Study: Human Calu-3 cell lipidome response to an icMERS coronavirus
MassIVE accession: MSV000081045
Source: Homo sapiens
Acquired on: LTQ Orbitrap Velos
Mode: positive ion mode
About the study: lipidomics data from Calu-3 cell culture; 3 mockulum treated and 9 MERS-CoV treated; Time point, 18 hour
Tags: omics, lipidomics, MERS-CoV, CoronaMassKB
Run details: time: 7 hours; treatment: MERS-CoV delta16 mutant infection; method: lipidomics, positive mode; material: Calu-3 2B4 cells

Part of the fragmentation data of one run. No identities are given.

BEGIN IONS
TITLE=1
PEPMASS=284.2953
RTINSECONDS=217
89.118 3
96.068 2
101.089 2
102.141 2
111.052 3
133.072 7
134.037 5
136.010 4
148.935 2
151.136 5
157.061 3
169.196 2
171.175 2
177.110 6
178.168 10
195.097 2
213.188 2
214.120 3
224.178 4
224.989 3
239.066 100
240.236 6
242.219 4
242.941 2
248.228 6
249.202 33
266.151 12
267.168 83
END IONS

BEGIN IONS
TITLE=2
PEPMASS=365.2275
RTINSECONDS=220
84.995 7
97.047 8
151.091 7
165.088 17
185.059 24
185.908 18
194.116 11
194.982 14
202.975 35
221.221 19
238.187 11
280.184 9
285.763 7
297.267 9
302.368 11
303.049 12
303.864 18
305.084 7
306.220 25
307.266 18
309.290 19
319.284 19
319.901 9
323.119 13
329.389 17
347.339 100
348.026 54
349.151 16
END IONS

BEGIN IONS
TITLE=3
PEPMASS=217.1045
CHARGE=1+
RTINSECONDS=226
70.011 2
71.097 2
95.095 2
127.991 4
129.114 3
130.074 2
133.048 3
143.072 7
147.004 3
153.134 1
154.993 54
156.073 2
156.996 2
157.994 8
159.142 5
167.091 3
170.176 4
171.100 1
172.176 5
173.081 41
175.108 9
175.963 6
181.120 9
185.105 2
187.045 1
189.130 4
199.043 100
200.169 4
END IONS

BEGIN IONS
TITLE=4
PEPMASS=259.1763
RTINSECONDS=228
59.009 100
85.003 2
87.990 1
108.987 2
139.956 13
141.155 3
146.093 2
155.144 1
156.082 3
168.124 1
169.019 1
171.135 1
175.167 1
183.043 4
185.171 4
196.138 1
197.088 1
199.052 2
200.209 3
201.077 11
211.108 1
212.091 1
227.174 12
229.082 3
230.090 1
231.267 1
241.178 22
242.167 9
END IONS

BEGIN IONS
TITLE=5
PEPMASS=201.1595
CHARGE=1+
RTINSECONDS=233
56.075 2
58.074 8
74.032 100
100.067 2
101.950 17
111.007 6
112.115 3
123.039 11
125.053 2
128.080 4
138.075 65
139.139 2
143.107 2
145.035 7
153.042 13
154.063 2
155.110 3
156.099 51
157.085 2
159.948 2
168.110 27
170.091 1
171.087 75
173.152 15
182.031 3
183.075 32
184.082 14
END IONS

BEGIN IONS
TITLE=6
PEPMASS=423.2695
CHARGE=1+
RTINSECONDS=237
114.871 32
127.057 28
138.138 29
161.983 28
223.106 100
300.306 29
300.812 32
309.245 33
END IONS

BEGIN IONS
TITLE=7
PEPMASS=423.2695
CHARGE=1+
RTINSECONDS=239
120.991 14
168.918 16
180.973 14
223.049 37
237.103 20
258.185 12
259.084 12
282.235 16
291.991 16
295.148 46
297.127 15
326.034 15
329.175 43
335.361 14
338.128 15
345.158 21
347.125 47
349.208 24
363.261 46
365.227 68
379.243 61
380.309 25
381.204 13
387.285 13
391.251 16
405.231 100
414.286 23
414.952 47
END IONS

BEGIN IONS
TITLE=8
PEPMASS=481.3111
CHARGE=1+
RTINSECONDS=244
99.042 11
123.017 13
155.104 9
156.989 41
181.134 12
199.254 10
255.146 6
291.335 10
295.212 6
306.083 6
353.205 17
369.242 53
387.104 65
396.085 6
397.034 11
405.315 75
407.226 9
422.080 7
423.257 51
425.192 6
442.408 6
445.082 6
454.875 15
463.223 68
464.529 45
468.913 7
472.800 100
473.424 41
END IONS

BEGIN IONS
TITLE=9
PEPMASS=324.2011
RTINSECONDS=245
94.949 33
119.938 32
140.144 100
188.234 39
250.971 34
258.065 34
293.300 35
END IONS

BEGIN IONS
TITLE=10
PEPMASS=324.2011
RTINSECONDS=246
124.018 13
140.139 15
150.063 9
180.192 10
193.173 42
207.135 11
210.169 9
221.000 16
222.120 12
223.154 9
237.152 8
239.168 13
248.179 8
251.172 16
253.159 13
264.128 21
265.181 50
266.201 21
267.178 57
278.110 7
288.281 21
289.127 31
293.296 8
295.764 8
306.240 100
307.225 100
309.261 15
315.167 14
END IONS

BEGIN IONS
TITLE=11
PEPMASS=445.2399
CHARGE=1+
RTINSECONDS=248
122.999 10
136.978 22
140.018 5
181.032 40
183.072 16
187.102 6
195.085 100
197.160 12
237.119 17
239.085 14
253.153 78
255.172 16
267.220 8
295.232 7
297.153 10
311.199 53
313.161 62
327.284 6
367.265 7
370.076 5
371.210 100
385.326 19
387.209 6
413.323 5
415.263 5
427.190 16
428.249 12
429.176 71
END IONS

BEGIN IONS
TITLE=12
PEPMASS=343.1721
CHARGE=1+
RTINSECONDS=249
123.021 17
137.037 11
138.009 6
139.053 5
153.040 2
155.123 3
180.984 15
183.011 11
193.091 3
195.113 15
197.217 14
211.029 47
225.059 4
237.098 3
243.154 3
251.183 3
253.154 4
255.078 100
267.199 3
269.173 35
283.135 13
285.194 3
295.222 5
296.223 14
298.185 3
311.265 2
325.288 11
326.276 4
END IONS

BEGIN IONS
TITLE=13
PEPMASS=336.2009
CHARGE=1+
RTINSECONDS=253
101.106 11
111.029 6
115.013 14
123.077 28
136.857 8
159.045 5
192.044 4
204.186 15
220.131 7
222.149 9
223.054 6
243.170 7
247.189 5
248.884 6
250.178 5
259.188 4
261.188 12
273.185 12
278.281 6
279.196 17
291.267 33
292.199 6
293.130 10
300.237 6
301.224 22
318.195 80
319.152 100
321.223 8
END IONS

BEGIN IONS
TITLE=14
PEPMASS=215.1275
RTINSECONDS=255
74.059 18
79.078 3
95.042 14
97.069 100
99.025 10
100.993 5
109.068 7
112.038 4
115.099 4
121.079 20
122.999 78
125.025 5
131.088 6
137.060 4
138.043 15
139.119 4
155.157 20
156.092 23
157.055 11
159.001 7
168.192 10
169.079 10
179.137 9
181.228 17
182.175 4
187.118 12
197.122 37
198.157 4
END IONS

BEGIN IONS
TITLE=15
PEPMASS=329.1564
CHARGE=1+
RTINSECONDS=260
80.071 1
95.048 3
122.962 13
124.982 2
136.943 26
137.956 4
138.949 6
152.053 2
164.962 3
181.007 16
182.986 25
194.999 23
197.019 52
211.082 4
237.128 4
239.038 5
250.969 3
253.083 5
255.090 100
269.101 12
271.122 2
297.162 1
310.228 1
311.224 6
END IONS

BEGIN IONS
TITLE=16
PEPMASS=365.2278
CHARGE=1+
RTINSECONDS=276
157.168 5
167.096 5
174.149 100
193.082 6
198.774 6
231.111 5
234.064 6
277.180 9
299.330 5
307.151 21
347.182 8
END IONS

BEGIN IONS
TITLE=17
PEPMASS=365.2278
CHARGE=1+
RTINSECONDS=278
156.017 6
174.105 66
183.163 5
185.039 5
186.876 6
209.033 7
219.089 6
221.273 7
233.176 14
235.176 6
251.114 11
262.172 4
265.230 10
277.179 17
280.189 7
292.302 9
293.041 5
303.204 4
305.192 35
307.154 51
308.133 7
309.249 6
319.278 20
329.258 18
333.244 6
347.182 100
348.252 18
349.259 14
END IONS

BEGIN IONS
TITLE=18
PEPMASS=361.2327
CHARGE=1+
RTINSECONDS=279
137.005 15
145.166 13
154.924 23
161.091 13
173.054 12
174.155 20
181.097 16
195.197 34
197.107 24
211.123 12
213.213 26
215.144 16
229.125 29
239.095 19
253.134 19
255.216 42
269.114 24
271.188 35
274.310 16
287.213 30
298.203 24
301.276 23
315.225 38
316.177 21
325.372 37
332.275 13
343.331 100
344.265 63
END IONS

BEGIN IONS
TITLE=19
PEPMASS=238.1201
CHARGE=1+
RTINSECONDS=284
98.099 3
156.070 100
161.102 1
174.116 1
179.198 1
180.027 32
206.112 1
220.077 15
221.080 7
END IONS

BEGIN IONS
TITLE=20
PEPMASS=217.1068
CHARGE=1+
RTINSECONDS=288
83.075 2
85.114 3
87.055 4
89.093 1
96.121 1
103.058 2
111.031 9
115.015 1
128.953 9
142.043 9
154.992 83
155.811 1
157.069 4
159.097 8
161.076 14
168.136 1
170.043 3
171.127 1
172.998 84
175.074 13
175.901 8
182.163 1
185.125 7
189.203 11
198.215 3
199.072 100
200.063 14
END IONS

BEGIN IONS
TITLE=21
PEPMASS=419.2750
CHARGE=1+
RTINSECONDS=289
127.094 26
148.990 26
195.163 13
197.174 21
198.865 16
211.267 15
219.049 13
269.255 20
271.136 18
275.010 60
287.331 14
292.245 29
293.236 35
316.891 19
325.370 12
327.241 12
329.381 24
331.236 18
335.270 14
345.342 26
359.125 30
361.165 19
363.295 26
373.275 19
383.212 12
387.412 21
401.312 100
401.969 20
END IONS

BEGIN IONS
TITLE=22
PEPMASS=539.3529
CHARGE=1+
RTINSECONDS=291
122.973 20
134.972 5
136.999 5
139.037 5
157.023 11
181.001 40
197.044 5
199.128 4
214.941 72
253.177 5
255.021 6
329.305 4
399.335 5
409.194 14
411.371 10
427.191 17
429.107 6
445.249 66
454.180 4
463.287 100
465.094 5
479.313 13
481.347 61
506.335 7
508.415 5
521.424 29
522.214 15
530.336 7
END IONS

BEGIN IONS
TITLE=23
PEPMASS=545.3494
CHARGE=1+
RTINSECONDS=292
181.143 18
195.125 15
197.163 17
239.146 15
281.095 12
295.317 25
355.373 20
369.347 27
383.238 15
410.428 15
413.444 49
415.145 15
425.457 34
427.259 12
458.372 20
460.353 12
471.455 37
485.207 100
486.094 23
487.471 17
499.322 18
501.275 22
502.175 13
510.766 13
519.990 19
527.314 85
528.441 75
536.645 67
END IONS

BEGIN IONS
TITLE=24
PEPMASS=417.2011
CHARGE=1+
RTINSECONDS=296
137.132 8
179.137 7
181.123 16
185.240 11
197.133 19
227.097 8
255.160 24
285.158 8
297.239 17
303.144 8
311.310 8
315.123 7
327.236 6
329.253 76
332.100 8
335.218 9
343.343 12
357.096 27
359.071 19
371.190 7
373.273 18
374.750 6
382.394 19
385.302 11
387.414 7
399.276 100
400.186 26
408.897 10
END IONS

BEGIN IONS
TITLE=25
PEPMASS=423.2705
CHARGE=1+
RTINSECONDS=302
97.084 5
123.120 5
138.994 5
157.122 8
179.117 5
181.108 5
197.027 9
213.198 18
215.171 12
251.159 7
253.204 4
254.124 4
291.256 7
292.215 7
295.186 8
313.371 4
329.268 20
335.297 9
347.249 100
349.290 8
363.125 23
364.363 5
365.280 89
377.204 5
378.285 7
405.331 42
406.352 4
415.078 4
END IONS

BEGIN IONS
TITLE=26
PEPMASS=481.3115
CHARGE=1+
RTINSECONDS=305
123.079 7
137.022 5
139.083 3
141.063 4
157.124 15
179.123 4
181.126 5
197.152 3
213.179 3
215.115 18
273.136 6
309.319 3
319.370 4
351.214 4
353.318 3
369.263 19
371.328 7
387.264 43
393.271 5
404.303 6
405.343 100
407.459 3
421.361 13
423.241 73
424.016 4
462.824 3
463.526 16
464.354 7
END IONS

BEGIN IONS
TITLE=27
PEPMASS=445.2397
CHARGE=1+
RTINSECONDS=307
123.017 4
136.922 10
139.023 6
180.981 22
183.058 7
195.050 48
197.074 8
237.131 8
239.038 12
253.090 45
255.074 28
267.125 4
297.140 5
311.179 27
313.168 64
327.220 14
329.235 4
355.223 4
357.282 3
367.289 6
371.198 100
385.268 79
387.207 5
415.195 4
427.271 10
428.324 5
429.101 50
436.698 6
END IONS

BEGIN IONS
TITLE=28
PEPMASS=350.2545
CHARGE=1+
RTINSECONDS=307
122.053 11
122.868 9
124.138 10
131.125 10
292.202 100
312.226 9
335.229 10
END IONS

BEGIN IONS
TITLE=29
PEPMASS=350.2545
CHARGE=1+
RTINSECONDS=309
99.080 6
155.156 3
173.172 3
220.214 5
245.129 3
248.160 6
249.071 3
250.162 5
253.228 5
261.982 5
262.978 5
266.137 21
271.226 4
277.111 6
278.263 9
290.199 4
291.075 5
292.147 100
293.210 15
300.156 4
304.216 8
312.347 4
314.212 4
322.293 6
332.268 40
333.199 32
334.298 3
335.272 6
END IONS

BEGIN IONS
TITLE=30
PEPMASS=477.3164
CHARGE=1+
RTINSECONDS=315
177.055 18
211.057 34
225.134 15
229.112 59
251.279 14
287.183 23
325.272 15
333.352 19
345.178 25
349.159 23
365.428 30
367.126 47
378.266 14
383.163 57
387.334 20
392.842 18
401.265 87
403.333 31
417.040 19
418.265 17
419.291 92
420.252 15
437.153 16
441.231 38
445.376 18
459.325 100
460.325 67
468.019 14
END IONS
